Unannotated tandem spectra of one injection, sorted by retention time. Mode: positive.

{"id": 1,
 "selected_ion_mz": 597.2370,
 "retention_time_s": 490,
 "masses": [180.1159, 249.1057, 249.1523, 349.1765, 359.1573, 360.1537, 367.1843, 392.2492, 413.1305, 431.2074, 448.2278, 456.2964, 468.1918, 509.2322, 539.2491, 557.0623, 562.1432, 580.2914],
 "heights": [294, 226, 483, 347, 999, 279, 249, 279, 234, 347, 241, 272, 362, 332, 655, 393, 377, 241]}

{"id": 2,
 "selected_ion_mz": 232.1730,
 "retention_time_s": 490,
 "masses": [86.9416, 94.0609, 94.0681, 104.0488, 104.9627, 108.0831, 135.0768, 135.0892, 149.0994, 159.1165, 174.1153, 176.1463, 177.1525, 186.9865, 189.0513, 214.1244, 215.0793, 217.1516],
 "heights": [45, 314, 999, 60, 127, 45, 45, 45, 49, 96, 49, 192, 62, 51, 58, 49, 74, 65]}

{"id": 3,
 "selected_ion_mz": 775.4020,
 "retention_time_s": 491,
 "masses": [209.1179, 259.1309, 381.6564, 399.1743, 399.2056, 400.2056, 441.2687, 443.7448, 457.0944, 515.5911, 529.2672, 544.6891, 549.1999, 605.1144, 634.6913, 648.7612, 708.1292, 718.2100],
 "heights": [63, 67, 145, 86, 999, 268, 63, 75, 71, 60, 65, 88, 123, 65, 65, 65, 65, 94]}

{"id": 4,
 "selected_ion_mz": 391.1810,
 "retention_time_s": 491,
 "masses": [87.0559, 109.1001, 115.0779, 165.0981, 165.1638, 183.1273, 185.1344, 197.0637, 203.0970, 203.1149, 215.0970, 251.2171, 292.1110, 305.1695, 306.0890, 309.2596, 336.1210, 391.1806],
 "heights": [999, 555, 555, 537, 685, 777, 481, 629, 833, 888, 722, 537, 537, 555, 518, 481, 944, 722]}

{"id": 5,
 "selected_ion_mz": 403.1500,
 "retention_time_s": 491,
 "masses": [117.0681, 137.0805, 168.0638, 179.0886, 189.0912, 193.1318, 194.1618, 200.1263, 221.1165, 234.0764, 248.0568, 249.1086, 281.1417, 287.1823, 347.1809, 358.1306, 363.2075, 385.2404],
 "heights": [248, 429, 284, 298, 604, 298, 240, 269, 453, 320, 262, 999, 350, 298, 248, 269, 320, 277]}

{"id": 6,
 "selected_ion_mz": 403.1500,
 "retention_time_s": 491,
 "masses": [135.1204, 183.0720, 189.0636, 189.0984, 213.0630, 217.0906, 221.1155, 225.8046, 227.1904, 233.1619, 302.2032, 320.1934, 330.1408, 335.0566, 360.9048, 363.1798, 363.2075, 372.1568],
 "heights": [551, 771, 735, 999, 502, 380, 771, 514, 380, 514, 380, 502, 465, 673, 441, 380, 380, 502]}

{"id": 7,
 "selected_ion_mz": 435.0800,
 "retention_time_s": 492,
 "masses": [145.1084, 149.0291, 171.0046, 195.1074, 211.1094, 228.9915, 247.0972, 254.0934, 267.0797, 299.1312, 307.1392, 333.2053, 338.2766, 377.2190, 395.1960, 414.1819, 417.2714, 419.2769],
 "heights": [557, 828, 471, 514, 813, 685, 757, 442, 442, 685, 500, 500, 514, 542, 500, 999, 457, 442]}

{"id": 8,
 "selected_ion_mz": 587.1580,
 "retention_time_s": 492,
 "masses": [113.1082, 149.0218, 149.1031, 157.0441, 193.0945, 205.1040, 207.0762, 233.0923, 255.1713, 265.1039, 355.0923, 413.1242, 507.2169, 511.1788, 529.2520, 541.1766, 543.2574, 587.1540],
 "heights": [448, 541, 396, 562, 822, 437, 962, 396, 479, 479, 427, 427, 614, 999, 458, 468, 489, 406]}

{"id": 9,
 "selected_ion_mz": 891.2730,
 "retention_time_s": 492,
 "masses": [157.0493, 265.1074, 391.1810, 401.1745, 414.1278, 471.2820, 478.3944, 527.2551, 558.4063, 571.1686, 625.8039, 667.2278, 678.8745, 701.7426, 725.4095, 743.2028, 886.3960, 891.2675],
 "heights": [27, 40, 21, 23, 23, 28, 30, 23, 27, 27, 23, 23, 54, 44, 40, 25, 23, 999]}

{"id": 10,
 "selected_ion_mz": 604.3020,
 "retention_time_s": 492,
 "masses": [91.0688, 144.0778, 163.0777, 235.2504, 247.0932, 265.0979, 266.1102, 406.2771, 422.1432, 485.3155, 506.2004, 514.7664, 541.1779, 564.1611, 587.1760, 587.3099, 597.3615, 604.2932],
 "heights": [349, 369, 339, 359, 349, 388, 456, 747, 349, 446, 349, 999, 378, 669, 737, 333, 563, 845]}

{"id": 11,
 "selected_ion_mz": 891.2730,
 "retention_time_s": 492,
 "masses": [177.0915, 234.1449, 265.1102, 298.0221, 344.1677, 453.1265, 478.2570, 490.3810, 491.0690, 670.2184, 787.2975, 788.0370, 846.3957, 847.2412, 855.3725, 856.1617, 857.3359, 874.2564],
 "heights": [471, 306, 280, 407, 280, 382, 382, 548, 306, 280, 293, 357, 573, 293, 395, 293, 306, 999]}

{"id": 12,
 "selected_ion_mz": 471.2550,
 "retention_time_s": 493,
 "masses": [113.1077, 143.0409, 145.0508, 145.0605, 149.0206, 189.0520, 204.0347, 207.0611, 232.1008, 265.1072, 268.2623, 314.0304, 355.0836, 380.2853, 390.1424, 413.2154, 431.1132, 453.2393],
 "heights": [119, 225, 183, 142, 280, 402, 185, 241, 136, 142, 999, 150, 286, 302, 172, 164, 241, 147]}

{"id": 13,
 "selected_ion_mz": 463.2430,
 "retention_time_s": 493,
 "masses": [111.0385, 149.0284, 223.0656, 238.0434, 276.1588, 294.1089, 297.0945, 307.1603, 316.1914, 322.1030, 329.2193, 333.1814, 375.2930, 377.1955, 403.2462, 405.2452, 423.1949, 463.2414],
 "heights": [500, 526, 447, 434, 657, 500, 486, 434, 999, 828, 460, 710, 541, 631, 539, 534, 513, 559]}

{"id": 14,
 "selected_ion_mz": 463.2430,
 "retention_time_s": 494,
 "masses": [110.0988, 122.0472, 159.0169, 173.0950, 189.1004, 193.1310, 204.0995, 213.1628, 265.1444, 282.0364, 290.1908, 306.1595, 326.3089, 343.2055, 362.2659, 428.3190, 445.1699, 446.1731],
 "heights": [317, 317, 999, 298, 587, 261, 298, 280, 317, 410, 261, 261, 270, 503, 336, 261, 270, 811]}

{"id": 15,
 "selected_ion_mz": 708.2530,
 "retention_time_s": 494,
 "masses": [233.1237, 265.1096, 298.1813, 335.2879, 362.7270, 403.0247, 464.2848, 466.1769, 493.3849, 516.3799, 547.5258, 592.8021, 599.3181, 609.1530, 609.1763, 611.8876, 667.2412, 667.4258],
 "heights": [188, 280, 188, 268, 205, 188, 417, 360, 280, 217, 177, 188, 205, 999, 285, 205, 280, 177]}

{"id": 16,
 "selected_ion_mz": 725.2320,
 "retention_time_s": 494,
 "masses": [111.0437, 215.0913, 265.1123, 309.1656, 363.1387, 493.1142, 501.1727, 511.1572, 546.3232, 559.2602, 609.0938, 624.3740, 644.8122, 666.2191, 667.3572, 679.3146, 707.3476, 725.2412],
 "heights": [30, 22, 38, 27, 24, 30, 27, 29, 32, 37, 50, 25, 31, 22, 36, 35, 34, 999]}

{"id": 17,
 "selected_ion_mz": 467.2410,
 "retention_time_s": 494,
 "masses": [137.0752, 137.0995, 147.0450, 231.1490, 254.0478, 254.1368, 259.1100, 267.1680, 269.1089, 314.1919, 324.0756, 324.1282, 354.1869, 385.1533, 390.2924, 394.1780, 397.2138, 409.1996],
 "heights": [266, 379, 516, 290, 395, 535, 500, 395, 322, 749, 347, 266, 999, 540, 338, 266, 524, 483]}

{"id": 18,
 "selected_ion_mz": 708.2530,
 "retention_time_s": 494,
 "masses": [112.1064, 265.1069, 295.2073, 296.1453, 296.1639, 323.1497, 391.1527, 511.1559, 584.9294, 593.3412, 596.8425, 609.1606, 609.1827, 610.1699, 643.3972, 647.0649, 691.4711, 708.2612],
 "heights": [14, 17, 28, 24, 34, 15, 45, 20, 17, 15, 15, 55, 47, 31, 18, 17, 15, 999]}

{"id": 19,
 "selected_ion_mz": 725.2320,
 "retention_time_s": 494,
 "masses": [207.0648, 223.0908, 265.1061, 290.2213, 305.1852, 315.0223, 349.2059, 359.0900, 406.2237, 407.2535, 462.2579, 511.1479, 512.1478, 533.2509, 671.3364, 692.3609, 712.5841, 725.2394],
 "heights": [46, 23, 35, 46, 27, 20, 28, 23, 49, 21, 21, 26, 30, 33, 23, 20, 23, 999]}

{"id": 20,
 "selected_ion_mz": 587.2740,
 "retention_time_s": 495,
 "masses": [128.0716, 207.0676, 214.1886, 228.2674, 229.0535, 231.1878, 238.1775, 265.1220, 297.0322, 355.0785, 413.1173, 413.1386, 414.1221, 414.1337, 499.2262, 529.3196, 558.8104, 587.2708],
 "heights": [267, 999, 343, 542, 419, 259, 275, 480, 389, 345, 435, 692, 429, 553, 457, 496, 336, 795]}

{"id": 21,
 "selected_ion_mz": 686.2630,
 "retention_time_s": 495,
 "masses": [207.0664, 256.1489, 256.1617, 265.1073, 266.1091, 284.1945, 330.1823, 413.1129, 413.1245, 454.1643, 462.2203, 471.1573, 471.1781, 485.2938, 543.2582, 567.5052, 647.8491, 668.2830],
 "heights": [132, 95, 190, 999, 211, 137, 93, 183, 197, 93, 107, 111, 107, 130, 93, 84, 107, 90]}

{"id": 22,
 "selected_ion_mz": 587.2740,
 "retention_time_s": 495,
 "masses": [129.0581, 149.0248, 180.0651, 185.0649, 207.0639, 268.1622, 318.1711, 331.2045, 355.0713, 356.1079, 360.2104, 399.1748, 413.1167, 416.1250, 471.1707, 558.2938, 565.7567, 587.2658],
 "heights": [245, 382, 226, 201, 346, 282, 270, 345, 432, 245, 408, 238, 250, 213, 245, 364, 288, 999]}

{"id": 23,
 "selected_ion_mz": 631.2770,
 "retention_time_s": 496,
 "masses": [149.0204, 207.0605, 230.1302, 245.0361, 248.0893, 272.1894, 275.0869, 296.1367, 297.1844, 379.6774, 383.2115, 405.1436, 433.2468, 509.3150, 513.3326, 515.2402, 601.3378, 631.2742],
 "heights": [378, 492, 290, 351, 246, 439, 263, 343, 246, 290, 325, 290, 290, 255, 430, 290, 545, 999]}

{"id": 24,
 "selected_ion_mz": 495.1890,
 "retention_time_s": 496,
 "masses": [71.0846, 129.0928, 184.0660, 219.0678, 241.0851, 247.1067, 274.1347, 279.0955, 295.1245, 296.1470, 307.1921, 350.2628, 420.1695, 422.3238, 435.2457, 451.2421, 454.2371, 495.1836],
 "heights": [512, 648, 375, 387, 443, 671, 398, 387, 421, 364, 512, 375, 557, 443, 580, 773, 375, 999]}

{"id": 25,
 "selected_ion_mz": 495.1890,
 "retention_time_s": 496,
 "masses": [110.0388, 134.0642, 147.1185, 149.0239, 209.0848, 242.2611, 246.1291, 272.1740, 312.2838, 313.1957, 320.2109, 326.1068, 373.8881, 400.1805, 407.2441, 425.2368, 468.2286, 495.1861],
 "heights": [152, 100, 114, 138, 131, 103, 106, 117, 124, 114, 296, 110, 107, 124, 155, 120, 114, 999]}

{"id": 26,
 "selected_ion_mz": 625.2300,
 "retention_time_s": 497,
 "masses": [133.1061, 157.0581, 229.0534, 281.0940, 281.1140, 367.1357, 368.1301, 368.1487, 371.9615, 453.1699, 454.1851, 467.2641, 469.1019, 535.0957, 539.1950, 539.2172, 539.2349, 540.2131],
 "heights": [64, 51, 65, 410, 171, 999, 75, 55, 58, 567, 106, 51, 58, 57, 212, 317, 103, 113]}

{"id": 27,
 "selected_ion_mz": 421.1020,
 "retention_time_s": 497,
 "masses": [73.0245, 87.0508, 105.0336, 105.0421, 123.0457, 149.0273, 149.1323, 181.0987, 193.0562, 207.0708, 225.0950, 254.1698, 293.1617, 345.1963, 349.2057, 363.2627, 381.2057, 403.2370],
 "heights": [153, 118, 999, 135, 137, 224, 115, 121, 166, 115, 161, 189, 125, 128, 105, 131, 176, 144]}

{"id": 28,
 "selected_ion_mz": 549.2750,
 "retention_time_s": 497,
 "masses": [156.0972, 207.0672, 253.1676, 259.1669, 267.0747, 305.1246, 325.0544, 349.1637, 362.1759, 423.1053, 443.1783, 480.3464, 503.2249, 503.2648, 503.2810, 508.1946, 514.3877, 533.3242],
 "heights": [899, 744, 583, 750, 633, 733, 999, 633, 550, 616, 600, 866, 882, 576, 573, 799, 550, 600]}

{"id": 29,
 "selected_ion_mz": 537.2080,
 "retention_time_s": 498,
 "masses": [133.0041, 267.0110, 349.2021, 357.2586, 358.2678, 413.7986, 423.2206, 439.2537, 439.2746, 440.2744, 456.1371, 457.2751, 463.1467, 492.2623, 493.1823, 497.3069, 503.2472, 537.2075],
 "heights": [90, 94, 88, 999, 200, 86, 97, 186, 887, 320, 105, 122, 81, 156, 94, 90, 143, 84]}

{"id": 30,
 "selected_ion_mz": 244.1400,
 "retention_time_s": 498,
 "masses": [83.0845, 109.9933, 115.9617, 117.0667, 119.0864, 129.0667, 145.0657, 147.0631, 147.0738, 157.0547, 158.0928, 160.9947, 162.0897, 162.0990, 163.0955, 173.0790, 186.1299, 216.0682],
 "heights": [83, 47, 69, 39, 109, 58, 64, 60, 99, 66, 39, 57, 999, 388, 72, 42, 58, 47]}

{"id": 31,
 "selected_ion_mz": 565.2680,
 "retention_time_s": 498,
 "masses": [117.0929, 149.1269, 153.0575, 155.0815, 195.1382, 246.2375, 285.1097, 298.1212, 303.0815, 308.2390, 391.2490, 400.2085, 440.2199, 465.1938, 482.9850, 525.3226, 536.7526, 548.1901],
 "heights": [508, 728, 559, 593, 711, 728, 695, 915, 474, 999, 949, 881, 610, 508, 508, 610, 491, 695]}

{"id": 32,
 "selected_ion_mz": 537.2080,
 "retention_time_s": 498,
 "masses": [157.1045, 171.1115, 207.0679, 245.0704, 247.1095, 265.1773, 289.1406, 357.2495, 357.2688, 362.0447, 411.3955, 439.2587, 440.2746, 447.1567, 457.2737, 490.2310, 497.1555, 529.6405],
 "heights": [114, 110, 129, 93, 74, 137, 82, 107, 601, 135, 80, 999, 264, 105, 172, 82, 76, 114]}

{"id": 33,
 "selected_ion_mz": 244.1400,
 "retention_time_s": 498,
 "masses": [67.0558, 117.0768, 119.0838, 137.0900, 142.0823, 144.0820, 145.0638, 162.0923, 163.1016, 198.0583, 199.1183, 215.1073, 215.1259, 216.1368, 217.0902, 221.0842, 229.0978, 230.0994],
 "heights": [64, 66, 99, 52, 78, 139, 89, 999, 118, 42, 50, 47, 87, 47, 59, 42, 42, 78]}

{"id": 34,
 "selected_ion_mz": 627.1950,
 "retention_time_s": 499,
 "masses": [59.0559, 119.0566, 143.0502, 149.0285, 157.0474, 189.0580, 207.0581, 215.0794, 215.0896, 247.0954, 277.0713, 289.1013, 339.0864, 395.1169, 453.1517, 541.1575, 565.3575, 569.1750],
 "heights": [457, 439, 277, 259, 999, 295, 283, 283, 906, 722, 421, 656, 378, 264, 860, 349, 307, 463]}

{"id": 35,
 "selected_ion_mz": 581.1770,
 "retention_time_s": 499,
 "masses": [125.1079, 143.0417, 151.0250, 166.1278, 216.1122, 371.1424, 385.1641, 401.2688, 401.2818, 407.1487, 423.1858, 463.2807, 473.1872, 476.0164, 519.2003, 523.1679, 537.2703, 541.2911],
 "heights": [790, 577, 502, 477, 464, 439, 502, 434, 999, 552, 853, 916, 615, 665, 565, 815, 464, 477]}

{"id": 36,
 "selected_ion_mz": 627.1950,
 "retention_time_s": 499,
 "masses": [87.0503, 157.0478, 157.0569, 171.0428, 189.0583, 207.0593, 207.0687, 215.0894, 216.1074, 247.0978, 266.1309, 339.0927, 405.2235, 453.1531, 453.1769, 483.1315, 541.1874, 569.1609],
 "heights": [385, 653, 359, 411, 567, 337, 384, 533, 507, 999, 267, 443, 347, 711, 395, 374, 495, 542]}

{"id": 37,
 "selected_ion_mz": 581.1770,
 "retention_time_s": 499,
 "masses": [97.0694, 229.0522, 265.1092, 293.1436, 379.2606, 385.1555, 401.2867, 407.1479, 423.1450, 444.2092, 510.2216, 510.3059, 524.1597, 537.3133, 540.2759, 541.2707, 553.2781, 572.2681],
 "heights": [437, 449, 640, 984, 812, 609, 999, 703, 546, 453, 484, 874, 749, 609, 500, 609, 468, 609]}

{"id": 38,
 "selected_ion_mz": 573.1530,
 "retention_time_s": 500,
 "masses": [105.0382, 114.0911, 149.0231, 168.1899, 170.1217, 171.0012, 185.1390, 207.0739, 229.0465, 314.2964, 393.0993, 394.4216, 407.1504, 419.2465, 470.3614, 514.2197, 529.2737, 551.0388],
 "heights": [215, 168, 290, 154, 164, 178, 154, 224, 999, 397, 140, 173, 201, 140, 168, 196, 224, 187]}

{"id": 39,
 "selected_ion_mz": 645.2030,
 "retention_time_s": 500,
 "masses": [149.0200, 157.0526, 207.0618, 215.0916, 247.0949, 265.1080, 266.1069, 266.1188, 297.0375, 355.0773, 355.0909, 413.1265, 471.1631, 472.1673, 491.1152, 627.2098, 628.3740, 645.1951],
 "heights": [53, 66, 64, 196, 41, 999, 83, 205, 53, 60, 42, 63, 272, 67, 49, 180, 90, 100]}

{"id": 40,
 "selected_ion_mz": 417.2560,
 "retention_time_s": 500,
 "masses": [67.0570, 107.0864, 140.0690, 164.1122, 165.1250, 173.1039, 203.1081, 207.1478, 211.0990, 217.1193, 221.1213, 229.0804, 240.0903, 247.1645, 287.1416, 323.8839, 338.2556, 339.1515],
 "heights": [500, 999, 596, 677, 451, 500, 661, 484, 709, 709, 790, 500, 484, 451, 419, 580, 467, 628]}

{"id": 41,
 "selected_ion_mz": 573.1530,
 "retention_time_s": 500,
 "masses": [93.0690, 119.0885, 171.0097, 174.1172, 207.0626, 229.0459, 230.0483, 347.1925, 393.2046, 395.0669, 399.1815, 418.1764, 423.2159, 433.1982, 464.3256, 475.1770, 494.2712, 539.2953],
 "heights": [200, 186, 169, 315, 173, 999, 195, 213, 164, 191, 164, 319, 177, 195, 204, 217, 262, 164]}

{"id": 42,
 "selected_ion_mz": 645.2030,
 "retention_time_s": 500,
 "masses": [149.0203, 157.0519, 207.0658, 215.0947, 247.1004, 265.1072, 266.1198, 277.0710, 292.1401, 355.0841, 413.1215, 413.1386, 421.1456, 421.1637, 471.1654, 541.1851, 557.6771, 627.1990],
 "heights": [46, 62, 246, 253, 173, 999, 78, 81, 45, 43, 95, 52, 88, 50, 345, 98, 45, 92]}

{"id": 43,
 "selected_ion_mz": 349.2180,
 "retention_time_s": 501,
 "masses": [122.0845, 149.0698, 149.0772, 160.1179, 167.1163, 204.1583, 205.1342, 206.1398, 234.1683, 250.1754, 285.2443, 303.2414, 303.2544, 304.2515, 313.2340, 331.2376, 332.2328, 332.2514],
 "heights": [59, 153, 142, 40, 36, 44, 349, 60, 37, 35, 51, 220, 100, 71, 47, 999, 97, 48]}

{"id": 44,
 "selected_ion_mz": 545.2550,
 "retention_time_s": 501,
 "masses": [99.0506, 111.0417, 163.0753, 177.0938, 221.0862, 244.1464, 264.1169, 280.0729, 335.2694, 354.2106, 425.2651, 446.1382, 450.1911, 463.1428, 499.2769, 505.2424, 527.2828, 545.2610],
 "heights": [149, 97, 112, 115, 191, 134, 118, 103, 103, 312, 100, 140, 106, 121, 215, 300, 212, 999]}

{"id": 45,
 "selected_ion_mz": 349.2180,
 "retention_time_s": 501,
 "masses": [105.0747, 149.0263, 149.0625, 149.0724, 204.1598, 204.1681, 205.1389, 207.1125, 221.1637, 232.1427, 232.1588, 233.1596, 287.2473, 303.2435, 304.2307, 313.2180, 331.2397, 332.2405],
 "heights": [40, 40, 99, 133, 38, 40, 244, 34, 67, 51, 38, 46, 62, 128, 39, 36, 999, 176]}

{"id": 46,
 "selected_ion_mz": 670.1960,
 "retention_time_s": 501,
 "masses": [149.0349, 207.0661, 208.0697, 221.1374, 263.0744, 266.1115, 267.1178, 290.2353, 358.0977, 388.1738, 415.1420, 455.1253, 506.3527, 612.1807, 614.3319, 634.8387, 649.3166, 651.7437],
 "heights": [623, 662, 672, 480, 636, 441, 545, 558, 454, 480, 519, 428, 428, 480, 428, 454, 610, 999]}

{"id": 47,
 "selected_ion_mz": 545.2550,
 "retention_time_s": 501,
 "masses": [215.0343, 246.1343, 298.1008, 301.0959, 315.2151, 331.1502, 373.2553, 383.2196, 398.2049, 401.1849, 458.2599, 471.2816, 481.0790, 489.2209, 501.2739, 503.7296, 527.4053, 545.2576],
 "heights": [88, 106, 126, 91, 86, 91, 98, 101, 108, 106, 131, 126, 149, 91, 108, 106, 161, 999]}

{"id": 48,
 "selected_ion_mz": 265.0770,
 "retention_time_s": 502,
 "masses": [69.0735, 77.0391, 95.0846, 121.0299, 122.0386, 149.0214, 149.0289, 150.0290, 174.1282, 179.0350, 180.0969, 184.0193, 206.8928, 207.0643, 207.0736, 208.1210, 210.0857, 225.0789],
 "heights": [72, 86, 81, 181, 137, 999, 618, 212, 67, 70, 75, 98, 70, 84, 191, 165, 72, 137]}

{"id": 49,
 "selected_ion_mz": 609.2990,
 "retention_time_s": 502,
 "masses": [229.0475, 261.1312, 275.2111, 326.2072, 346.1349, 384.7955, 392.1330, 415.2355, 454.2239, 478.1650, 482.2400, 491.3110, 537.2057, 568.2435, 568.4467, 569.2683, 575.3197, 595.0740],
 "heights": [693, 709, 548, 613, 757, 999, 548, 935, 580, 596, 580, 613, 661, 532, 548, 818, 548, 709]}

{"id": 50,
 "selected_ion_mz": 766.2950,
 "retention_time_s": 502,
 "masses": [113.1144, 248.1722, 294.0999, 296.1838, 396.2519, 413.1202, 454.1073, 490.1556, 565.3531, 601.0293, 619.1647, 655.2721, 657.1409, 667.1763, 679.3836, 720.1839, 721.2437, 758.8149],
 "heights": [397, 657, 452, 890, 479, 397, 684, 493, 657, 452, 616, 616, 657, 506, 753, 452, 506, 999]}

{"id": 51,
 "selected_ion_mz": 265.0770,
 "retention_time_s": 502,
 "masses": [95.0551, 95.0873, 109.9938, 121.0229, 121.0303, 121.0386, 123.1160, 142.9997, 145.1100, 149.0242, 150.0257, 193.1062, 194.0934, 207.0653, 209.1075, 235.1330, 236.1471, 250.1522],
 "heights": [78, 84, 62, 86, 109, 63, 65, 63, 79, 999, 186, 65, 102, 139, 99, 78, 201, 108]}

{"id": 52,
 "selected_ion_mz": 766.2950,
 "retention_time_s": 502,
 "masses": [257.1921, 305.2135, 427.0461, 480.3376, 509.1105, 523.3718, 543.2529, 565.2955, 588.2628, 654.7340, 668.3946, 691.2467, 702.8660, 730.3260, 749.3170, 749.3664, 758.5129, 766.3052],
 "heights": [38, 32, 38, 41, 36, 38, 42, 33, 41, 38, 56, 60, 40, 48, 51, 66, 37, 999]}

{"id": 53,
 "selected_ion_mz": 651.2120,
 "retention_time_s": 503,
 "masses": [115.9681, 159.0805, 207.0647, 311.1526, 350.1289, 351.2357, 373.6801, 389.2045, 423.1651, 427.6991, 433.2032, 471.1834, 545.4333, 566.7100, 589.1897, 621.3306, 634.5090, 639.9135],
 "heights": [999, 512, 646, 366, 536, 378, 414, 402, 621, 536, 378, 694, 475, 792, 366, 439, 512, 378]}

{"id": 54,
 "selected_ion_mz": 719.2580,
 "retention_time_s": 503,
 "masses": [177.0941, 189.1325, 210.1221, 215.0925, 288.1514, 323.1734, 345.8432, 455.1799, 473.1852, 510.1810, 511.1584, 648.9697, 655.2501, 664.7813, 684.2611, 709.8091, 710.7543, 719.2637],
 "heights": [58, 77, 56, 196, 64, 70, 100, 75, 70, 85, 55, 56, 75, 124, 64, 160, 58, 999]}

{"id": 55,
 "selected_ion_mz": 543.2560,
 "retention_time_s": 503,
 "masses": [79.0570, 105.0758, 112.1158, 152.1312, 160.0373, 185.0387, 207.0619, 232.1097, 306.0245, 323.1631, 337.1444, 344.6727, 379.1472, 430.3206, 442.2374, 454.1563, 479.1522, 507.3426],
 "heights": [531, 484, 562, 999, 718, 515, 468, 515, 468, 515, 515, 484, 827, 640, 780, 515, 484, 624]}

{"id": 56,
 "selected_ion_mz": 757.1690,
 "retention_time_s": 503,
 "masses": [209.0468, 227.1004, 229.0465, 229.0549, 366.6942, 427.1500, 438.2730, 521.0375, 591.1442, 631.1447, 640.2956, 645.2751, 647.3066, 738.7269, 740.3930, 740.4261, 744.1856, 757.1737],
 "heights": [27, 51, 56, 83, 25, 27, 33, 33, 40, 27, 26, 27, 29, 52, 43, 95, 27, 999]}

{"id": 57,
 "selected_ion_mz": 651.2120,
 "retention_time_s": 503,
 "masses": [207.0598, 262.1968, 304.1249, 307.2398, 402.1023, 408.1462, 424.3609, 427.1422, 446.7427, 464.2658, 488.7147, 494.4868, 514.3030, 564.2997, 584.3417, 610.2437, 611.2590, 634.6622],
 "heights": [430, 420, 330, 340, 510, 400, 619, 320, 999, 350, 310, 310, 330, 390, 449, 699, 390, 420]}

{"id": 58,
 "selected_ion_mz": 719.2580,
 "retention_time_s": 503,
 "masses": [165.0940, 189.0519, 215.0880, 229.0466, 254.1757, 266.0978, 310.1558, 415.1089, 421.1621, 480.1515, 556.5662, 596.7764, 597.1900, 626.1180, 657.2769, 658.3834, 675.1455, 680.3727],
 "heights": [375, 295, 355, 288, 228, 255, 215, 268, 308, 208, 215, 248, 268, 308, 221, 282, 999, 543]}

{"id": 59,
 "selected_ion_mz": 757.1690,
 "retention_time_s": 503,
 "masses": [136.9055, 159.0098, 197.1431, 207.0678, 229.0610, 297.0498, 413.1208, 518.2708, 525.2085, 607.2209, 641.4056, 672.7451, 714.3309, 727.3886, 730.8848, 737.6550, 752.1774, 757.1743],
 "heights": [49, 45, 34, 85, 36, 34, 52, 73, 38, 64, 67, 35, 50, 43, 38, 35, 37, 999]}

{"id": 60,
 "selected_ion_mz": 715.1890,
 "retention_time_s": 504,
 "masses": [149.0222, 263.0903, 263.1040, 265.1106, 266.1110, 307.1578, 401.1696, 421.1012, 438.0757, 493.2175, 499.3951, 575.4887, 575.6747, 580.7223, 593.2498, 621.2249, 624.4142, 657.1816],
 "heights": [517, 999, 794, 784, 454, 399, 825, 326, 354, 326, 299, 381, 344, 390, 344, 299, 344, 390]}

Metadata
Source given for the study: cover crops
Preparation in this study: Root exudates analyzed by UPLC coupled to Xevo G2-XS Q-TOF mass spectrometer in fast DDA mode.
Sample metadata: material: root exudate
Dataset: CoverCrop RootExudates LCMS/MS DDA
